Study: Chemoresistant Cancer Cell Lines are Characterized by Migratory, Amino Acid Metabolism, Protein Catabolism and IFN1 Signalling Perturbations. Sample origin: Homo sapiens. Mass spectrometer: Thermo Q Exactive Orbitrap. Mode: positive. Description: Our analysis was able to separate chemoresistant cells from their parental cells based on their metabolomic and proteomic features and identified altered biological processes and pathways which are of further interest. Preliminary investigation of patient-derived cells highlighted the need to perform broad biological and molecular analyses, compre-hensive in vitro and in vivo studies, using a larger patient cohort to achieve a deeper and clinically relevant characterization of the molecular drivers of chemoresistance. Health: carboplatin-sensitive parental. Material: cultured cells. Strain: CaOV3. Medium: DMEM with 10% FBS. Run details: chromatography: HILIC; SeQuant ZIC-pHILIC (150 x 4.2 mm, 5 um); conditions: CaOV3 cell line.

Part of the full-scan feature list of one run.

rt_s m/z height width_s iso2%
1051 314.7873 7.2e6 56 -
1051 638.7004 4.3e6 51 -
1051 180.8716 1.5e6 58 -
1051 176.8693 1.2e6 27 -
1051 372.7516 1.1e6 42 -
1052 96.9279 4.8e6 5 -
1052 738.6574 1.8e6 49 -
1054 640.6991 2.3e6 47 -
1054 370.7535 2.2e6 50 -
1054 388.6110 1.9e6 15 -
1056 718.4702 2.4e6 88 -
1057 96.9279 4.9e6 11 -
1059 168.9226 1.0e6 57 -
1060 840.6100 9.2e5 49 -
1061 411.1889 1.8e6 98 -
1061 360.2387 1.2e6 27 -
1061 144.9609 9.5e5 15 -
1066 304.1615 4.0e6 13 -
1069 813.1675 1.9e6 13 -
1070 775.2112 5.5e6 15 21
1070 389.1102 9.2e5 15 -
1070 744.7693 1.2e6 10 -
1084 359.2372 5.6e6 117 -
1084 188.1157 4.7e6 15 -
1084 375.2232 4.0e6 15 -
1084 841.8657 1.1e6 7 -
1085 259.0251 1.2e6 71 -
1091 144.9600 1.3e6 7 -
1091 841.9477 1.1e6 13 -
1091 744.5886 1.1e6 5 -
1092 359.7388 2.6e6 48 -
1094 682.7900 1.1e6 3 -
1100 145.0027 9.4e5 7 -
1108 744.6792 1.0e6 5 -
1113 145.0022 1.1e6 5 -
1122 841.9469 1.0e6 6 -
1122 918.2168 1.0e6 7 -
1122 841.7828 9.8e5 8 -
1124 97.9915 1.5e6 52 -
1124 268.9462 1.4e6 9 -
